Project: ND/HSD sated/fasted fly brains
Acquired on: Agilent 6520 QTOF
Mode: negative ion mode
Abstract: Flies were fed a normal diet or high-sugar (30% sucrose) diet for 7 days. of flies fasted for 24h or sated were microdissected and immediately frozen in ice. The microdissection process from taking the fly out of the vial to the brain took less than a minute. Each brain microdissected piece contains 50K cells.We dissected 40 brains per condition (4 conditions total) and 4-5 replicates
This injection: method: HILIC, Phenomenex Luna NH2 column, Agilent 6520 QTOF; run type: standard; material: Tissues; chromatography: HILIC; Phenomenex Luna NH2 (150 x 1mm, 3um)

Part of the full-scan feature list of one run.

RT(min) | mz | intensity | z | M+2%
19.33 | 329.030 | 2.2e3 | - | -
19.36 | 194.909 | 6.3e3 | - | -
19.36 | 356.992 | 5.0e3 | - | -
19.36 | 388.967 | 3.5e3 | - | -
19.38 | 207.016 | 1.1e4 | 1 | -
19.38 | 698.124 | 7.8e3 | 1 | 10
19.40 | 310.989 | 3.6e3 | 1 | -
19.41 | 174.941 | 1.7e4 | - | -
19.41 | 207.066 | 4.1e3 | - | -
19.43 | 292.893 | 9.7e3 | 1 | 20
19.43 | 234.922 | 2.3e3 | - | -
19.45 | 252.916 | 2.6e4 | - | -
19.45 | 232.926 | 1.1e4 | - | -
19.45 | 310.903 | 4.5e3 | - | -
19.45 | 352.858 | 3.0e3 | 1 | 33
19.45 | 156.940 | 2.7e3 | - | -
19.45 | 233.925 | 2.2e3 | - | -
19.45 | 337.900 | 1.7e3 | - | -
19.45 | 176.932 | 1.7e3 | - | -
19.45 | 312.896 | 1.5e3 | - | -
19.46 | 330.895 | 4.1e3 | - | -
19.46 | 254.913 | 3.8e3 | - | -
19.46 | 253.915 | 3.6e3 | - | -
19.46 | 274.886 | 2.2e3 | - | -
19.48 | 348.904 | 5.9e3 | - | -
19.48 | 389.050 | 4.7e3 | 1 | -
19.48 | 412.827 | 1.6e3 | - | -
19.48 | 430.838 | 1.5e3 | 1 | -
19.48 | 335.902 | 1.4e3 | - | -
19.50 | 194.907 | 5.8e3 | - | -
19.50 | 426.882 | 2.9e3 | 1 | 31
19.50 | 408.871 | 2.5e3 | 1 | 24
19.50 | 150.936 | 1.5e3 | - | -
19.51 | 336.899 | 5.3e3 | - | -
19.51 | 370.870 | 3.2e3 | - | -
19.51 | 258.922 | 3.0e3 | - | -
19.51 | 198.957 | 2.3e3 | - | -
19.53 | 288.951 | 8.5e3 | 1 | 10
19.53 | 396.866 | 4.1e3 | 1 | 24
19.53 | 366.928 | 3.5e3 | 1 | 18
19.53 | 272.884 | 2.6e3 | - | -
19.53 | 287.954 | 2.2e3 | - | -
19.53 | 255.234 | 1.6e3 | - | -
19.53 | 444.914 | 1.5e3 | - | -
19.55 | 474.843 | 3.0e3 | 1 | 24
19.55 | 155.948 | 2.5e3 | - | -
19.55 | 208.935 | 2.4e3 | - | -
19.55 | 286.913 | 1.8e3 | - | -
19.55 | 340.931 | 1.6e3 | - | -
19.56 | 210.924 | 1.9e3 | - | -
19.56 | 157.124 | 1.6e3 | - | -
19.58 | 265.043 | 1.5e3 | - | -
19.58 | 462.942 | 1.5e3 | - | -
19.60 | 145.015 | 1.7e3 | - | -
19.61 | 326.962 | 4.2e3 | 1 | 13
19.61 | 384.967 | 3.7e3 | 1 | -
19.61 | 444.981 | 1.5e3 | - | -
19.63 | 391.572 | 3.2e4 | 2 | -
19.63 | 291.084 | 1.4e4 | 1 | 3
19.63 | 248.979 | 3.0e3 | - | -
19.63 | 414.975 | 2.5e3 | 1 | 19
19.63 | 240.871 | 1.9e3 | - | -
19.65 | 784.150 | 3.0e5 | 1 | 8
19.65 | 391.573 | 3.2e4 | 2 | -
19.65 | 255.089 | 6.1e3 | 1 | -
19.65 | 390.839 | 1.9e3 | - | -
19.65 | 940.100 | 1.4e3 | 1 | -
19.66 | 822.105 | 9.2e3 | 1 | 19
19.66 | 806.128 | 9.0e3 | 1 | 9
19.66 | 528.052 | 6.0e3 | 1 | 7
19.66 | 455.098 | 4.5e3 | 1 | -
19.66 | 312.884 | 1.6e3 | - | -
19.66 | 862.126 | 1.6e3 | 1 | -
19.66 | 792.133 | 1.5e3 | 1 | -
19.70 | 1131.213 | 2.1e3 | 1 | -
19.71 | 424.033 | 2.4e4 | 1 | 6
19.71 | 502.010 | 1.9e4 | 1 | 13
19.71 | 406.022 | 5.2e3 | 1 | 17
19.71 | 439.051 | 4.6e3 | - | -
19.71 | 112.939 | 4.1e3 | - | -
19.71 | 517.029 | 3.3e3 | - | -
19.71 | 211.000 | 1.5e3 | - | -
19.73 | 346.056 | 1.9e5 | 1 | 2
19.73 | 361.075 | 2.9e4 | - | -
19.73 | 693.118 | 7.8e3 | 1 | 7
19.73 | 360.074 | 3.9e3 | - | -
19.73 | 384.010 | 3.8e3 | - | -
19.73 | 368.037 | 2.6e3 | - | -
19.73 | 708.136 | 2.5e3 | - | -
19.73 | 561.978 | 2.3e3 | 1 | -
19.73 | 782.133 | 2.2e3 | 1 | -
19.75 | 579.986 | 5.7e3 | 1 | 17
19.75 | 134.048 | 2.4e3 | - | -
19.75 | 657.963 | 1.9e3 | 1 | 22
19.75 | 597.998 | 1.5e3 | 1 | -
19.76 | 444.026 | 2.0e3 | - | -
19.80 | 512.080 | 1.9e3 | - | -
19.88 | 202.975 | 3.2e3 | - | -
19.93 | 187.000 | 2.6e3 | - | -
19.95 | 121.030 | 4.0e5 | 1 | 1
